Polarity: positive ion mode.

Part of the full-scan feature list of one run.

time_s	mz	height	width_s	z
427	363.309	5.4e3	4	-
427	367.321	9.7e3	4	1
427	167.012	5.2e3	8	-
428	530.321	2.6e4	3	-
428	598.372	1.2e4	4	1
428	490.330	1.0e4	4	1
428	445.794	6.4e3	3	-
428	531.331	5.7e3	3	-
428	221.120	1.3e4	4	2
428	351.251	2.1e4	3	1
428	219.210	2.1e4	4	-
428	348.242	1.4e4	3	2
428	430.211	8.0e3	4	-
428	193.118	6.7e3	4	2
428	255.232	6.6e3	3	-
428	367.207	6.5e3	2	-
428	293.177	5.3e3	4	-
429	550.624	1.4e4	3	-
429	397.244	8.4e3	3	1
429	458.802	7.9e3	3	2
429	255.229	6.6e3	4	-
429	334.203	5.7e3	4	-
429	475.278	5.5e3	5	-
429	294.670	2.5e4	4	2
429	125.082	8.5e3	8	-
429	634.337	6.3e3	3	1
429	532.384	3.7e4	8	-
429	488.357	2.3e4	6	-
429	185.114	5.9e3	8	-
429	400.270	5.6e3	5	-
430	450.312	6.3e3	2	-
430	507.272	1.4e4	2	-
430	234.037	5.8e3	4	-
431	325.200	1.3e4	3	1
431	416.771	6.6e3	3	-
432	359.150	2.0e4	3	1
432	573.371	1.8e4	6	1
432	347.194	9.4e3	3	-
432	357.142	6.0e3	13	-
432	285.221	3.2e4	3	1
432	251.045	9.3e3	3	-
432	632.430	5.4e3	7	2
432	510.294	3.3e4	2	-
432	752.524	9.0e3	5	-
432	567.272	7.1e3	6	-
432	388.391	6.4e3	3	1
433	484.250	1.9e4	5	-
433	502.260	1.2e4	6	1
433	261.643	1.1e4	4	-
433	267.210	1.0e4	4	-
433	504.778	6.0e3	5	1
433	300.289	1.2e4	4	1
433	991.579	7.4e3	4	-
433	736.934	7.0e3	4	2
433	283.137	6.0e3	2	-
433	513.267	5.9e3	4	-
433	522.249	3.8e4	5	1
433	477.315	3.0e4	4	2
433	953.625	1.9e4	3	1
433	478.318	1.7e4	3	2
433	423.286	1.6e4	4	1
433	975.613	1.5e4	4	1
433	449.312	1.4e4	2	-
433	506.297	1.2e4	3	-
433	244.651	1.2e4	3	1
433	926.552	9.5e3	4	1
433	812.606	7.6e3	11	-
433	908.539	5.9e3	4	1
433	717.964	5.5e3	3	2
433	466.942	4.1e4	3	-
433	469.111	3.8e4	3	-
433	392.292	3.7e4	4	1
433	450.334	3.6e4	4	1
433	253.649	2.6e4	3	-
433	470.546	2.1e4	2	-
433	716.592	1.6e4	4	1
433	468.103	1.5e4	3	-
433	987.568	1.5e4	3	1
433	265.166	1.3e4	5	-
433	730.536	1.1e4	11	-
433	425.303	1.1e4	4	1
433	429.779	1.0e4	3	2
433	813.686	7.9e3	6	-
434	456.403	3.4e4	3	1
434	462.238	1.8e4	5	-
434	463.255	1.2e4	5	-
434	427.256	7.2e3	3	-
434	731.601	6.3e3	8	-
434	274.168	6.3e3	4	-
434	263.234	8.6e3	3	-
434	441.778	5.4e3	2	-
435	273.663	6.1e3	3	-
435	444.440	5.7e3	8	1
435	379.283	1.9e4	3	1
435	534.302	9.8e3	6	-
435	565.269	5.4e3	2	-
436	798.540	1.0e4	4	-
436	401.265	8.5e3	4	-
436	274.673	8.4e3	4	2
436	445.119	7.1e3	3	1
